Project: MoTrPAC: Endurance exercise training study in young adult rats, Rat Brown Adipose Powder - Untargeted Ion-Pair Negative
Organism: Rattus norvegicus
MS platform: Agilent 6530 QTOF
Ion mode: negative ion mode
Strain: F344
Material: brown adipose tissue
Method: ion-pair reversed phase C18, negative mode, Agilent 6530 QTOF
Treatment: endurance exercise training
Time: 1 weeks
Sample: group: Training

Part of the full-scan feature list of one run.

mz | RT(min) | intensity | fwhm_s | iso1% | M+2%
982.921 | 8.00 | 2.2e4 | 7 | 25 | -
686.038 | 8.02 | 2.1e4 | 7 | 24 | 7
347.016 | 8.03 | 4.4e5 | 7 | 14 | 2
695.038 | 8.03 | 1.9e5 | 5 | 24 | 6
1058.070 | 8.03 | 6.2e4 | 5 | 41 | 12
696.077 | 8.03 | 2.9e4 | 4 | - | -
1080.050 | 8.03 | 2.8e4 | 6 | 45 | 16
431.987 | 8.03 | 2.4e4 | 7 | 15 | -
1043.060 | 8.03 | 2.3e4 | 6 | 36 | 13
717.018 | 8.03 | 1.7e4 | 7 | 29 | -
362.025 | 8.05 | 3.5e5 | 6 | 13 | 3
710.048 | 8.05 | 2.6e5 | 6 | 25 | 6
725.058 | 8.05 | 1.0e5 | 6 | 29 | 8
1073.080 | 8.05 | 5.8e4 | 6 | 39 | 13
348.062 | 8.05 | 4.8e4 | 6 | 16 | 4
732.028 | 8.05 | 3.0e4 | 6 | 30 | 11
1095.059 | 8.05 | 2.5e4 | 6 | 45 | 17
1088.088 | 8.05 | 1.9e4 | 6 | 42 | 15
410.006 | 8.05 | 1.8e4 | 7 | 17 | -
446.996 | 8.07 | 2.4e4 | 6 | - | -
747.037 | 8.07 | 1.8e4 | 6 | - | -
384.005 | 8.07 | 1.5e4 | 6 | 15 | -
146.966 | 8.15 | 2.1e4 | 23 | - | -
61.989 | 8.38 | 2.9e4 | 24 | - | -
335.065 | 8.45 | 2.9e4 | 5 | 21 | 3
682.127 | 8.50 | 1.4e4 | 4 | - | -
715.101 | 8.53 | 1.1e5 | 10 | 26 | -
428.059 | 8.53 | 7.7e4 | 10 | 16 | 3
708.137 | 8.53 | 2.0e4 | 6 | - | -
693.119 | 8.55 | 2.8e6 | 6 | 24 | 6
346.056 | 8.55 | 2.7e6 | 8 | 12 | 2
1040.183 | 8.55 | 1.0e6 | 6 | 40 | 12
1062.163 | 8.55 | 1.4e5 | 9 | 40 | 12
565.166 | 8.55 | 1.3e5 | 5 | 24 | 6
409.051 | 8.55 | 9.2e4 | 9 | 14 | 3
218.103 | 8.55 | 4.0e4 | 5 | 12 | -
444.029 | 8.55 | 2.0e4 | 10 | 16 | -
587.148 | 8.55 | 1.5e4 | 5 | 24 | -
437.214 | 8.55 | 1.4e4 | 5 | 18 | -
445.981 | 8.57 | 1.1e5 | 8 | 23 | 6
431.033 | 8.57 | 1.0e5 | 12 | 13 | -
318.028 | 8.57 | 1.7e4 | 6 | 27 | -
1084.145 | 8.58 | 2.7e4 | 10 | - | -
281.099 | 8.58 | 2.2e4 | 7 | 14 | -
1078.133 | 8.58 | 1.5e4 | 10 | - | -
800.078 | 8.62 | 1.6e4 | 12 | 25 | -
309.112 | 8.65 | 6.7e4 | 6 | 15 | 6
146.966 | 8.98 | 2.1e4 | 26 | - | -
611.145 | 9.06 | 2.6e6 | 8 | 24 | 13
633.127 | 9.06 | 1.5e5 | 9 | 25 | 14
711.070 | 9.06 | 1.5e4 | 9 | - | -
958.208 | 9.08 | 1.8e4 | 10 | 50 | 28
655.108 | 9.11 | 1.9e4 | 9 | 29 | 18
661.127 | 9.11 | 1.6e4 | 6 | 26 | 19
649.094 | 9.11 | 1.5e4 | 10 | 29 | -
554.123 | 9.13 | 8.4e4 | 6 | 24 | 11
485.102 | 9.15 | 1.7e4 | 4 | 19 | 10
257.027 | 9.15 | 1.6e4 | 3 | - | -
822.179 | 9.16 | 4.6e4 | 3 | 34 | 17
1033.215 | 9.16 | 1.6e4 | 3 | 40 | 20
632.101 | 9.23 | 7.3e5 | 7 | 18 | 4
421.065 | 9.23 | 6.1e5 | 7 | 11 | 3
843.137 | 9.23 | 5.6e5 | 7 | 21 | 6
1054.173 | 9.23 | 3.2e5 | 7 | 26 | 8
501.031 | 9.23 | 1.3e5 | 7 | 13 | 4
948.655 | 9.23 | 7.3e4 | 6 | 24 | 4
1159.691 | 9.23 | 7.2e4 | 6 | 34 | 7
1160.192 | 9.23 | 4.8e4 | 6 | 18 | 5
1054.674 | 9.23 | 4.8e4 | 6 | 174 | -
614.090 | 9.23 | 4.0e4 | 7 | 17 | 5
949.156 | 9.23 | 3.7e4 | 6 | 16 | -
825.126 | 9.23 | 3.6e4 | 7 | 26 | 8
712.066 | 9.23 | 3.2e4 | 7 | 21 | -
1036.161 | 9.23 | 1.3e4 | 6 | 32 | 15
210.028 | 9.25 | 1.5e5 | 8 | 6 | 1
78.960 | 9.25 | 1.3e5 | 8 | - | -
289.995 | 9.25 | 1.2e5 | 7 | 6 | 2
96.970 | 9.25 | 4.1e4 | 8 | - | -
176.936 | 9.25 | 2.8e4 | 7 | - | -
192.018 | 9.25 | 2.6e4 | 7 | 7 | -
403.054 | 9.25 | 1.7e4 | 7 | 13 | -
1065.164 | 9.26 | 2.4e4 | 8 | 30 | -
1170.681 | 9.26 | 2.2e4 | 7 | 70 | -
959.645 | 9.26 | 2.0e4 | 8 | 59 | -
1065.664 | 9.26 | 1.4e4 | 7 | 22 | -
1076.153 | 9.28 | 7.8e4 | 10 | 28 | 8
865.118 | 9.28 | 7.5e4 | 10 | 24 | 8
654.082 | 9.28 | 5.2e4 | 10 | 21 | 4
443.046 | 9.28 | 3.0e4 | 8 | 12 | 4
399.046 | 9.28 | 2.6e4 | 6 | 13 | 5
1098.135 | 9.30 | 1.9e4 | 5 | 28 | 10
887.100 | 9.30 | 1.6e4 | 6 | 26 | -
613.141 | 9.33 | 3.1e5 | 6 | 24 | 6
824.176 | 9.33 | 2.0e4 | 5 | - | -
1035.211 | 9.33 | 1.8e4 | 5 | - | -
346.056 | 9.33 | 1.4e4 | 33 | - | -
846.158 | 9.33 | 1.4e4 | 4 | 32 | 10
815.106 | 9.35 | 1.6e4 | 4 | 26 | 35
604.070 | 9.36 | 9.4e4 | 6 | 20 | -
798.066 | 9.36 | 1.6e4 | 5 | 25 | -
565.048 | 9.38 | 3.8e5 | 7 | 18 | 5
587.030 | 9.38 | 2.3e4 | 8 | 21 | 8
606.075 | 9.41 | 2.1e6 | 7 | 20 | 5
1172.129 | 9.41 | 5.7e4 | 5 | 41 | 14
1194.110 | 9.41 | 2.2e4 | 6 | 36 | 13
628.056 | 9.43 | 1.2e5 | 7 | 20 | 5
839.092 | 9.43 | 2.7e4 | 8 | 28 | 10
713.034 | 9.45 | 1.8e4 | 8 | 25 | 9
535.037 | 9.46 | 4.1e4 | 5 | 18 | 8
146.966 | 9.55 | 2.0e4 | 19 | - | -
588.075 | 9.56 | 9.3e4 | 6 | 18 | 6
618.085 | 9.60 | 4.0e4 | 6 | 18 | 7
558.065 | 9.66 | 7.6e5 | 6 | 19 | 5
1117.136 | 9.66 | 5.8e4 | 5 | 36 | 13
643.042 | 9.66 | 5.1e4 | 7 | 20 | 5
1139.118 | 9.66 | 4.2e4 | 5 | 37 | 13
580.046 | 9.66 | 3.9e4 | 6 | 19 | 6
1161.100 | 9.66 | 1.8e4 | 5 | 34 | 14
665.023 | 9.66 | 1.7e4 | 7 | - | -
665.068 | 9.68 | 6.2e4 | 6 | 23 | 10
682.128 | 9.68 | 1.5e4 | 12 | 26 | -
590.091 | 9.70 | 1.7e4 | 9 | 20 | -
1001.089 | 9.71 | 1.8e4 | 5 | 33 | 14
160.045 | 9.71 | 1.4e4 | 5 | 17 | 8
442.018 | 9.73 | 5.7e4 | 6 | 13 | -
827.046 | 9.78 | 1.7e4 | 4 | 24 | -
764.052 | 9.78 | 1.4e4 | 4 | 27 | 20
742.069 | 9.80 | 2.6e5 | 5 | 26 | 6
357.090 | 9.80 | 1.6e5 | 5 | 15 | 7
620.021 | 9.80 | 3.0e4 | 5 | 14 | 5
840.036 | 9.81 | 9.6e4 | 5 | 28 | 11
455.057 | 9.81 | 4.0e4 | 5 | 19 | 12
959.984 | 9.81 | 1.7e4 | 4 | - | -
862.018 | 9.81 | 1.5e4 | 5 | 28 | 14
96.961 | 9.83 | 2.7e4 | 6 | - | -
938.002 | 9.83 | 2.3e4 | 5 | 25 | -
982.991 | 9.85 | 5.3e5 | 4 | 21 | 4
980.016 | 9.85 | 2.8e5 | 4 | 23 | 5
882.033 | 9.85 | 2.8e4 | 4 | 28 | 21
1017.962 | 9.85 | 2.7e4 | 3 | - | -
762.085 | 9.86 | 1.3e5 | 4 | 26 | -
784.067 | 9.86 | 6.0e4 | 5 | 28 | 11
194.928 | 9.86 | 1.4e4 | 7 | - | -
664.118 | 9.88 | 2.6e6 | 6 | 25 | 6
686.100 | 9.90 | 9.6e4 | 6 | 28 | 6
1004.113 | 9.90 | 1.7e4 | 5 | 38 | 14
338.989 | 9.91 | 2.0e4 | 6 | 10 | -
1091.147 | 9.93 | 1.5e5 | 5 | 40 | 12
1113.129 | 9.93 | 4.7e4 | 6 | 39 | 11
542.070 | 9.93 | 1.9e4 | 5 | 20 | 6
766.020 | 9.93 | 1.8e4 | 5 | 23 | 8
426.023 | 9.95 | 6.4e5 | 6 | 14 | 3
572.081 | 9.95 | 3.7e5 | 6 | 20 | 5
853.052 | 9.95 | 1.5e5 | 5 | 23 | 6
999.110 | 9.95 | 4.4e4 | 5 | 35 | 10
1021.092 | 9.95 | 1.5e4 | 6 | 36 | 12
511.000 | 9.96 | 5.2e4 | 7 | 13 | 4
875.034 | 9.96 | 4.0e4 | 6 | 31 | 10
448.004 | 9.96 | 3.1e4 | 7 | 16 | 5
191.020 | 10.03 | 2.4e4 | 7 | 9 | -
662.157 | 10.08 | 1.7e5 | 6 | 26 | -
684.139 | 10.08 | 2.3e4 | 7 | 31 | 17
399.100 | 10.20 | 1.5e4 | 5 | 18 | 8
942.248 | 10.21 | 2.0e4 | 6 | 45 | 17
146.966 | 10.38 | 2.4e4 | 34 | - | -
303.084 | 10.43 | 3.9e4 | 5 | 14 | -
521.983 | 10.43 | 1.8e4 | 31 | - | -
285.073 | 10.43 | 1.8e4 | 5 | 14 | -
61.989 | 10.56 | 4.8e4 | 7 | - | -
408.130 | 10.58 | 2.7e5 | 6 | 23 | -
345.134 | 10.58 | 1.2e5 | 6 | 22 | -
691.276 | 10.58 | 8.4e4 | 5 | 40 | 10
445.059 | 10.58 | 4.4e4 | 6 | 29 | -
430.112 | 10.58 | 2.6e4 | 5 | 19 | -
427.137 | 10.58 | 1.4e4 | 6 | 35 | -
527.970 | 10.59 | 2.3e4 | 12 | 12 | 4
443.125 | 10.61 | 1.7e4 | 5 | 17 | -
410.144 | 10.61 | 1.3e4 | 4 | 23 | -
707.969 | 10.63 | 1.8e4 | 6 | 19 | -
601.009 | 10.64 | 1.2e5 | 6 | 17 | 6
1181.044 | 10.64 | 5.2e4 | 5 | 35 | 15
622.991 | 10.64 | 2.9e4 | 7 | 17 | 7
685.987 | 10.64 | 1.7e4 | 7 | 25 | -
1108.005 | 10.64 | 1.4e4 | 6 | 30 | 15
579.028 | 10.66 | 1.0e6 | 6 | 18 | 5
1159.061 | 10.66 | 4.4e4 | 5 | 35 | 14
1086.022 | 10.66 | 1.4e4 | 6 | 38 | 16
708.124 | 10.68 | 1.7e4 | 5 | 31 | 12
686.142 | 10.69 | 2.3e5 | 6 | 27 | 10
784.151 | 10.74 | 7.8e5 | 5 | 33 | 8
991.209 | 10.74 | 1.2e5 | 5 | 44 | 21
806.131 | 10.74 | 6.9e4 | 5 | 35 | 8
1013.191 | 10.74 | 2.5e4 | 5 | 40 | 23
495.101 | 10.74 | 1.8e4 | 5 | 41 | -
482.977 | 10.81 | 3.5e4 | 6 | 14 | 4
606.930 | 10.94 | 1.4e4 | 10 | - | -
1050.932 | 10.96 | 4.1e4 | 8 | 29 | 12
603.956 | 10.96 | 3.0e4 | 8 | 17 | 6
505.989 | 10.98 | 1.6e6 | 9 | 13 | 4
1012.985 | 10.98 | 4.0e5 | 8 | 27 | 8
